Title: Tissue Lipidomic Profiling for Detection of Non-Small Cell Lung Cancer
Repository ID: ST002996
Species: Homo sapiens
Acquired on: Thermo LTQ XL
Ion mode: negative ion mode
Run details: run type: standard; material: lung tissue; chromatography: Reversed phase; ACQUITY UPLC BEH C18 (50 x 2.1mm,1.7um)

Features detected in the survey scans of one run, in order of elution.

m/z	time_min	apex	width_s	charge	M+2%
112.9980	6.37	3.5e4	53	-	-
650.5569	6.37	2.8e4	53	-	-
452.9233	6.37	2.2e4	15	-	-
280.9899	6.37	2.2e4	26	-	-
387.0107	6.37	2.2e4	30	-	-
238.0733	6.37	1.9e4	15	-	-
220.0623	6.37	1.9e4	15	-	-
112.9884	6.40	5.7e4	46	-	-
143.0353	6.40	3.5e4	19	-	-
125.0345	6.40	2.9e4	33	-	-
325.9559	6.40	2.7e4	25	-	-
206.0467	6.40	2.2e4	13	-	-
505.0989	6.40	2.2e4	28	-	-
148.0143	6.40	2.2e4	15	-	-
253.0930	6.40	2.1e4	23	-	-
176.0345	6.40	2.0e4	15	-	-
294.9511	6.44	3.9e4	19	-	-
355.9526	6.44	3.8e4	120	-	-
159.0556	6.44	2.9e4	28	-	-
415.9255	6.44	2.6e4	73	-	-
125.8992	6.44	2.1e4	13	-	-
215.0571	6.44	1.9e4	17	-	-
227.0574	6.44	1.7e4	15	-	-
173.0350	6.48	3.6e4	34	-	-
202.0617	6.48	2.6e4	13	-	-
164.8947	6.48	2.5e4	15	-	-
135.8937	6.48	2.4e4	30	-	-
310.0896	6.48	2.0e4	28	-	-
528.0857	6.48	1.9e4	19	-	-
232.9147	6.51	3.7e4	126	-	-
326.8661	6.51	3.1e4	56	-	-
188.8871	6.51	3.1e4	86	-	-
285.9674	6.51	3.0e4	23	-	-
295.0824	6.51	2.8e4	21	-	-
259.9340	6.51	2.6e4	21	-	-
224.0575	6.51	2.5e4	36	-	-
178.0616	6.51	1.9e4	17	-	-
182.9540	6.51	1.8e4	17	-	-
142.0499	6.51	1.7e4	19	-	-
615.1343	6.55	3.0e4	93	-	-
209.0829	6.55	2.7e4	23	-	-
769.5474	6.55	2.6e4	36	-	-
262.9786	6.55	2.5e4	23	-	-
518.9894	6.55	2.2e4	65	-	-
373.1424	6.55	2.1e4	21	-	-
127.0387	6.55	1.9e4	36	-	-
521.0941	6.58	4.2e4	110	-	-
228.0806	6.58	3.0e4	52	-	-
183.0041	6.58	3.0e4	23	-	-
157.0399	6.58	2.8e4	60	-	-
341.0495	6.58	2.8e4	51	-	-
170.0463	6.58	2.7e4	36	-	-
177.0187	6.58	2.6e4	55	-	-
327.0717	6.58	2.4e4	17	-	-
112.9884	6.62	5.6e4	28	-	-
796.5675	6.62	2.6e4	47	-	-
377.9114	6.62	2.2e4	34	-	-
251.0232	6.62	2.0e4	13	-	-
326.1880	6.62	1.7e4	26	-	-
360.9545	6.65	3.3e4	43	-	-
155.8732	6.65	2.5e4	15	-	-
190.0617	6.65	2.4e4	26	-	-
112.9515	6.69	3.8e4	100	-	-
175.9588	6.69	3.2e4	62	-	-
181.0048	6.69	2.1e4	36	-	-
159.0191	6.72	3.3e4	108	-	-
271.2284	6.72	3.0e4	49	-	-
180.0297	6.72	3.0e4	63	-	-
225.0778	6.72	2.9e4	21	-	-
663.5693	6.76	3.5e4	92	-	-
219.0090	6.76	2.9e4	34	-	-
152.0636	6.76	2.7e4	38	-	-
581.0509	6.76	2.6e4	30	-	-
507.1125	6.76	2.1e4	17	-	-
363.0104	6.76	2.0e4	42	-	-
699.5304	6.79	5.1e4	9	-	-
217.0140	6.79	5.0e4	21	-	-
181.0625	6.79	4.2e4	19	-	-
121.0032	6.79	3.0e4	144	-	-
225.0614	6.79	2.6e4	38	-	-
189.0412	6.79	2.1e4	19	-	-
291.0342	6.79	1.9e4	34	-	-
109.9984	6.79	1.6e4	13	-	-
143.0352	6.83	4.6e4	23	-	-
707.1846	6.83	3.2e4	49	-	-
179.9805	6.83	3.0e4	30	-	-
150.0300	6.83	2.7e4	40	-	-
357.9530	6.83	2.6e4	57	-	-
353.9550	6.83	2.6e4	28	-	-
223.0456	6.83	1.7e4	26	-	-
358.9524	6.87	5.1e4	100	-	-
294.9517	6.87	2.9e4	28	-	-
455.0617	6.87	2.8e4	28	-	-
222.8780	6.87	2.7e4	15	-	-
117.9275	6.87	2.5e4	21	-	-
212.0574	6.87	2.0e4	25	-	-
397.0573	6.90	5.1e4	34	-	-
352.9536	6.90	3.5e4	165	-	-
537.1079	6.90	3.4e4	86	-	-
224.9990	6.90	3.2e4	106	-	-
